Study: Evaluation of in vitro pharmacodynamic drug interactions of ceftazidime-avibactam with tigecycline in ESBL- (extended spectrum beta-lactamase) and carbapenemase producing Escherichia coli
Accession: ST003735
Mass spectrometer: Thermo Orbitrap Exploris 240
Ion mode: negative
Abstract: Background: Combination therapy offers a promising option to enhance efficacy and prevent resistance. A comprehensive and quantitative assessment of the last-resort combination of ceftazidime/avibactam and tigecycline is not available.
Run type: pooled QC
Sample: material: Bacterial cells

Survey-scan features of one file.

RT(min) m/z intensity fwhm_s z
12.34 196.9945 1.2e5 22 -
12.35 73.0296 4.8e5 17 -
12.35 136.8633 3.1e5 4 -
12.35 562.0481 1.7e5 5 1
12.35 250.9816 1.5e5 25 -
12.35 401.5289 1.1e5 7 -
12.35 210.9317 1.0e5 24 -
12.36 155.0019 5.6e5 4 -
12.36 606.0743 2.3e5 6 1
12.37 116.9287 6.9e5 8 -
12.37 393.5421 3.3e5 8 2
12.38 61.0182 1.8e6 4 -
12.38 383.0528 9.5e5 8 1
12.38 134.8650 5.8e5 28 -
12.38 766.1073 1.7e5 9 1
12.38 383.5483 1.3e5 9 -
12.38 295.1025 8.4e4 4 -
12.39 134.8948 1.1e6 3 -
12.39 273.1206 7.7e5 5 1
12.39 255.1101 1.6e5 6 1
12.40 136.8633 2.7e5 5 -
12.41 96.9697 9.3e5 2 -
12.42 134.8948 1.3e6 8 -
12.42 129.0195 3.7e5 6 1
12.42 135.8949 1.3e5 27 -
12.43 233.0780 1.8e6 4 1
12.43 78.9591 4.8e5 3 -
12.43 246.9552 2.0e5 4 -
12.44 272.8833 9.3e5 4 -
12.44 195.9060 6.9e5 4 1
12.44 192.9115 2.4e5 4 -
12.44 273.8832 1.8e5 4 1
12.44 314.9305 9.9e4 29 -
12.44 184.9549 9.5e4 4 -
12.44 350.8610 8.7e4 5 1
12.45 245.1144 2.3e5 6 1
12.46 274.8723 6.4e5 9 -
12.46 117.0195 3.0e5 6 -
12.47 182.9970 2.5e5 11 -
12.48 176.9361 2.0e6 3 -
12.48 78.9591 1.7e6 10 -
12.48 197.8951 1.3e6 7 1
12.48 174.9471 7.0e5 13 -
12.48 194.9007 6.0e5 8 -
12.48 314.9056 4.0e5 9 -
12.48 65.0146 1.9e5 18 -
12.48 296.8202 1.8e5 6 1
12.48 229.0119 1.4e5 9 -
12.48 179.8846 1.2e5 7 -
12.48 328.9374 8.6e4 7 -
12.49 178.8845 1.2e6 7 -
12.49 292.9236 3.8e5 7 -
12.49 216.9286 3.6e5 12 -
12.49 178.9729 2.5e5 15 -
12.49 412.8828 2.4e5 9 -
12.49 213.0882 2.1e5 6 1
12.49 330.8796 1.3e5 10 -
12.49 278.9497 1.2e5 7 -
12.49 334.8799 1.1e5 6 -
12.49 207.9922 9.9e4 9 -
12.49 158.9256 9.0e4 7 -
12.50 61.0181 2.0e6 6 -
12.50 231.0987 4.4e5 6 1
12.50 254.9134 3.9e5 7 -
12.50 236.9028 1.3e5 8 -
12.50 329.0758 1.1e5 6 -
12.50 314.8803 1.1e5 9 -
12.50 428.8567 1.0e5 7 -
12.52 198.9180 1.3e5 12 -
12.53 434.8647 1.2e5 12 -
12.53 96.9602 1.1e5 7 -
12.53 450.8385 9.1e4 12 -
12.54 155.0019 5.1e5 16 -
12.54 232.9025 1.2e5 14 -
12.54 184.9858 1.0e5 9 -
12.54 198.9834 8.8e4 13 -
12.55 61.0183 1.8e6 3 -
12.55 191.0199 9.5e5 9 -
12.56 152.9865 9.4e5 6 1
12.56 352.8501 1.2e5 10 1
12.56 275.8722 1.1e5 9 -
12.56 184.9585 9.6e4 6 -
12.57 166.9752 1.2e5 6 -
12.58 61.0181 1.9e6 3 -
12.58 96.9709 1.2e5 4 -
12.58 234.9138 9.0e4 13 -
12.59 61.0181 2.0e6 7 -
12.59 179.0383 1.5e5 6 -
12.59 336.8877 1.1e5 14 -
12.60 191.0199 1.2e6 4 -
12.60 273.8831 1.8e5 11 1
12.61 272.8833 9.3e5 10 -
12.62 350.8610 9.7e4 9 1
12.64 147.0300 1.8e6 17 -
12.64 217.0831 1.8e5 6 1
12.66 134.8948 8.6e5 7 -
12.67 116.9287 5.3e5 11 -
12.67 89.0245 4.9e5 13 -
12.68 192.9115 2.3e5 16 -
12.68 179.0383 1.5e5 5 -
12.69 195.9060 6.9e5 13 1
12.69 155.0019 5.7e5 9 -
12.69 196.9023 9.6e4 13 -
12.70 191.0199 1.3e6 10 1
12.70 134.8948 9.4e5 11 -
12.70 123.9022 8.4e5 48 -
12.70 62.7837 4.7e5 3 -
12.70 125.9004 3.5e5 127 -
12.70 587.0297 3.2e5 6 1
12.70 274.8723 2.4e5 4 -
12.70 448.0045 2.0e5 8 1
12.70 136.8634 2.0e5 25 -
12.70 603.0035 1.4e5 6 1
12.70 133.9919 1.3e5 20 -
12.70 523.9993 8.4e4 6 -
12.71 685.0063 1.2e5 6 1
12.71 205.0354 8.6e4 13 -
12.72 179.0382 1.6e5 3 -
12.72 545.9810 1.0e5 9 -
12.72 251.0037 9.9e4 6 -
12.73 61.0181 2.0e6 11 -
12.73 83.0251 5.1e5 8 -
12.73 106.0412 2.4e5 3 -
12.76 618.0853 5.1e5 5 1
12.76 259.0225 1.4e5 7 -
12.77 134.8948 7.8e5 3 -
12.77 155.0019 5.9e5 4 -
12.77 420.0221 1.6e5 6 1
12.80 233.0780 4.5e5 10 1
12.83 96.9696 1.4e6 5 -
12.83 124.0197 1.6e5 13 -
12.83 246.0337 8.8e4 11 -
12.84 155.0019 5.7e5 11 -
12.84 249.0267 3.7e5 11 -
12.84 246.0275 1.9e5 13 -
12.85 269.0128 2.2e5 15 -
12.85 134.0474 9.7e4 52 -
12.86 61.0182 1.9e6 5 -
12.86 261.0382 1.3e6 6 1
12.86 106.0412 2.0e5 3 -
12.86 219.0624 1.6e5 5 1
12.86 179.0383 1.5e5 9 -
12.87 366.9902 8.6e4 15 -
12.90 89.0245 4.9e5 55 -
12.91 115.0038 7.4e5 3 -
12.91 678.0949 4.9e5 6 1
12.92 338.5444 1.7e6 6 2
12.93 61.0182 1.8e6 3 -
12.93 349.5355 1.2e5 5 2
12.95 259.0225 1.7e5 6 -
12.97 115.0038 1.5e6 4 1
12.97 71.0139 4.4e5 6 1
12.97 146.9661 3.1e5 13 -
12.97 122.9800 1.3e5 24 -
12.97 314.9306 9.7e4 40 -
12.98 134.8948 6.1e5 3 -
13.00 147.0300 3.8e5 16 -
13.01 61.0183 1.8e6 2 -
13.01 134.8950 5.6e5 3 -
13.01 289.0331 2.7e5 7 1
13.04 136.8633 1.5e5 10 -
13.07 61.0181 1.9e6 9 -
13.07 136.8634 1.8e5 13 -
13.08 155.0019 6.4e5 13 -
13.08 374.0633 1.5e5 6 2
13.08 85.0296 1.2e5 9 -
13.09 362.0513 9.1e5 7 1
13.09 173.0093 6.9e5 6 1
13.09 129.0195 3.1e5 7 1
13.09 189.0519 2.8e5 6 1
13.09 127.0014 2.8e5 84 -
13.10 639.1089 1.1e6 6 1
13.10 116.9287 5.0e5 8 -
13.10 83.0251 4.7e5 12 -
13.10 65.0146 2.0e5 8 -
13.10 601.1622 1.1e5 5 1
13.11 106.0412 1.7e5 4 -
13.12 313.9311 2.2e5 40 -
13.12 286.9120 1.7e5 31 -
13.12 242.1512 1.1e5 9 1
13.13 146.9661 3.9e5 11 -
13.15 61.0182 1.7e6 3 -
13.21 116.9287 4.7e5 6 -
13.22 155.0019 6.1e5 11 -
13.23 402.9955 9.0e5 7 1
13.23 424.9775 1.0e5 8 -
13.24 116.9287 5.0e5 2 -
13.25 61.0181 1.8e6 6 -
13.26 423.0305 1.2e5 22 1
13.27 146.9661 4.8e5 3 -
13.27 83.0251 4.7e5 14 -
13.27 232.9248 1.8e5 26 -
13.27 106.0412 1.8e5 4 -
13.27 355.9784 8.8e4 29 1
13.29 136.8633 1.8e5 12 -
13.31 123.9022 7.2e5 3 -
13.31 96.9697 4.9e5 38 -
13.32 460.2053 1.0e5 7 1
13.33 278.0006 2.0e5 40 -
13.34 123.9022 7.3e5 3 1
13.35 73.0295 4.5e5 22 -
13.37 61.0182 1.8e6 5 -
13.39 194.9059 2.1e6 8 -
13.39 123.9021 7.6e5 2 -
13.39 96.9601 3.0e5 3 -
13.39 553.2239 1.9e5 6 1
13.39 61.9884 1.7e5 2 -
13.41 61.0181 1.9e6 5 -
13.41 155.0019 6.6e5 8 -
13.41 235.9537 1.9e5 43 -
13.45 96.9601 1.4e6 3 -
13.45 134.8947 1.0e6 5 -
13.45 83.0251 4.2e5 5 -
13.46 123.9022 7.6e5 4 -
13.46 259.0225 4.3e5 6 1
13.47 241.0579 7.3e5 4 1
13.48 236.9529 9.8e5 20 -
13.48 133.0144 4.5e5 15 -
13.48 196.9025 1.6e5 6 1
13.48 149.0093 1.5e5 9 -
13.48 138.9708 1.3e5 4 -
13.48 237.9530 1.3e5 10 1
13.48 216.9096 1.3e5 5 -
13.48 117.9288 9.8e4 45 -
13.48 265.1480 9.2e4 4 -
13.49 134.8948 1.2e6 7 -
13.49 195.9060 1.1e6 6 1
13.49 155.0019 6.6e5 5 -
13.49 191.0199 6.6e5 6 1
13.49 192.9115 3.4e5 7 -
13.49 174.9376 1.6e5 3 -
13.49 196.8950 1.5e5 4 -
13.49 133.9919 1.3e5 12 -
13.49 273.8911 1.1e5 4 -
13.49 196.9047 9.8e4 5 -
13.51 136.8921 3.4e5 3 -
13.52 61.0181 1.9e6 7 -
13.52 116.9287 8.1e5 23 -
13.52 136.8633 2.1e5 4 -
13.53 170.8334 2.7e5 10 1
13.53 168.8364 1.7e5 11 -
13.55 83.0251 5.1e5 4 -
13.55 106.0412 2.3e5 3 -
13.58 61.0182 1.9e6 4 -
13.58 134.8948 8.5e5 4 -
13.58 210.9318 2.0e5 25 -
13.58 386.0167 1.4e5 8 1
13.59 141.0171 2.0e6 10 -
13.59 235.9537 2.0e5 25 -
13.59 179.0383 1.8e5 34 -
13.60 156.9910 3.3e5 7 -
13.62 146.9661 2.7e5 5 -
13.63 313.9311 2.4e5 20 -
13.66 123.9022 7.1e5 3 -
13.66 258.0385 1.9e5 9 1
13.67 61.0181 1.8e6 4 -
13.67 232.9248 1.3e5 23 -
13.68 91.0302 8.9e4 148 -
13.69 83.0251 4.9e5 10 -
13.69 156.9910 3.3e5 7 -
13.69 106.0412 2.5e5 5 1
13.69 278.0006 1.9e5 25 -
13.70 314.9306 9.8e4 18 -
13.71 155.0019 6.7e5 13 -
13.71 184.9858 5.6e5 7 1
13.72 252.9787 9.9e4 25 -
13.73 517.2265 9.5e4 8 1
13.74 61.0181 1.8e6 4 -
13.74 286.9121 2.0e5 21 -
13.75 141.0171 2.0e6 4 -
13.77 146.9661 3.1e5 13 -
13.79 61.0182 1.8e6 2 -
13.81 155.0019 6.4e5 4 1
13.81 250.9817 2.4e5 26 -
13.81 136.8634 1.7e5 6 -
13.82 808.6228 2.3e5 9 3
13.82 179.0383 1.7e5 4 -
13.84 116.9287 5.9e5 4 -
13.84 133.0144 5.8e5 9 -
13.84 208.9348 5.0e5 25 -
13.84 83.0252 4.2e5 3 -
13.86 141.0171 1.9e6 18 -
13.87 61.0182 1.9e6 6 -
13.87 429.0883 3.3e5 25 -
13.87 136.8921 2.1e5 3 -
13.87 340.1131 2.0e5 6 1
13.87 220.9711 8.5e4 40 -
13.88 356.0871 9.6e4 5 1
13.90 61.0183 1.8e6 3 -
13.90 133.0144 8.9e5 3 -
13.91 134.8948 8.1e5 8 -
13.91 155.0019 7.0e5 6 -
13.91 274.1410 2.8e5 5 1
13.93 306.0767 2.4e5 15 1
13.93 433.1320 1.3e5 13 -
13.95 487.1352 9.4e4 7 -
13.96 87.0089 9.4e4 277 -
13.97 132.8679 1.2e6 2 -
13.97 411.1502 9.5e5 9 1
13.97 123.9022 8.9e5 18 -
13.97 191.0199 8.6e5 9 -
13.97 445.0878 6.9e5 6 1
13.97 427.1239 4.3e5 8 1
13.97 779.3421 3.0e5 5 1
13.97 489.0931 2.4e5 6 1
13.97 149.0093 1.7e5 9 -
13.97 801.3241 1.6e5 6 1
13.97 97.2930 9.3e4 6 -
13.98 125.9004 3.4e5 145 -
13.98 136.8633 2.8e5 9 -
13.99 89.0245 5.1e5 8 -
13.99 263.4754 1.1e5 6 -
13.99 205.0354 8.8e4 10 -
14.00 123.9022 7.7e5 18 -
14.00 426.0226 2.2e5 11 1
14.00 179.0383 1.8e5 14 -
14.00 236.9880 1.3e5 9 -
14.01 505.9884 1.3e6 9 1
14.01 73.0296 4.9e5 49 -
14.01 65.0146 3.2e5 53 -
14.01 106.0411 2.8e5 4 -
14.02 83.0251 5.6e5 18 -
14.02 341.1470 1.3e5 6 1
14.03 155.0019 7.1e5 13 -
14.03 449.1060 1.3e5 12 -
14.04 133.0143 1.3e6 11 -
14.04 527.9703 1.1e5 10 -
14.07 337.0780 3.1e5 6 1
14.08 106.0412 2.9e5 3 -
14.09 68.0142 1.1e5 186 -
14.11 141.0171 1.9e6 4 -
14.11 208.9347 5.8e5 11 -
14.12 402.0115 8.2e5 8 1
14.12 116.9287 6.1e5 8 -
14.12 179.0383 1.7e5 5 -
14.12 273.8833 1.1e5 9 -
14.13 272.8833 5.2e5 10 -
14.13 210.9318 2.2e5 11 -
14.13 286.9121 2.0e5 9 -
14.14 313.9311 2.5e5 10 -
14.14 275.0886 1.8e5 8 1
14.15 288.9091 8.4e4 9 -
14.15 170.8334 8.3e4 8 -
14.17 133.0144 1.1e6 3 -
14.19 155.0019 6.9e5 4 -
14.19 127.0014 2.3e5 63 -
14.19 604.0700 2.1e5 5 1
14.21 620.0534 2.7e5 6 1
14.23 178.1214 5.0e5 3 -
14.25 131.0827 1.9e5 9 -
14.25 375.2187 1.3e5 10 -
14.25 533.3681 1.3e5 7 -
14.25 136.8633 1.2e5 6 -
14.25 160.0825 1.1e5 13 -
14.25 397.2128 8.6e4 10 -
14.26 61.0181 1.9e6 8 -
14.26 83.0251 4.1e5 3 -
14.26 359.2569 2.0e5 8 -
14.26 162.0982 1.8e5 9 -
14.26 277.1016 1.1e5 14 -
14.26 569.3447 8.8e4 6 -
14.27 136.0995 6.6e5 9 -
14.27 178.1213 5.7e5 7 -
14.27 381.2389 2.4e5 9 -
14.27 539.3883 1.7e5 6 -
14.27 575.3647 1.1e5 7 -
14.27 395.2335 9.9e4 9 -
14.27 353.2367 8.6e4 8 -
14.28 133.0144 1.3e6 10 -
14.28 255.1076 9.0e4 14 -
14.29 742.0678 4.6e5 7 1
14.29 261.1277 3.3e5 16 -
14.29 106.0412 2.0e5 2 -
14.29 174.1079 1.7e5 9 1
14.29 180.1217 1.6e5 10 -
14.29 179.1195 1.1e5 10 -
14.30 155.0019 6.7e5 9 -
14.33 61.0182 1.8e6 4 -
14.33 146.9661 4.8e5 16 -
14.36 61.0183 1.7e6 3 -
14.36 237.0833 1.0e5 18 -
14.38 61.0182 1.9e6 5 -
14.38 106.0412 2.2e5 9 -
14.41 146.9661 5.0e5 7 -
14.43 61.0182 1.7e6 2 -
14.43 133.0144 1.3e6 6 -
14.49 83.0251 4.7e5 9 -
14.50 123.9022 6.1e5 4 -
14.50 146.9661 2.8e5 4 -
14.51 194.9060 2.0e6 9 -
14.53 133.0144 2.0e6 6 -
14.53 61.0181 1.8e6 3 -
14.54 444.0565 9.5e4 28 -
14.55 192.9115 1.4e5 9 -
14.56 155.0019 7.3e5 18 -
14.56 195.9060 3.7e5 11 1
14.56 136.8918 1.4e5 18 -
14.57 305.0689 2.3e5 9 2
14.57 611.1443 1.8e5 8 1
14.57 244.9525 1.2e5 4 -
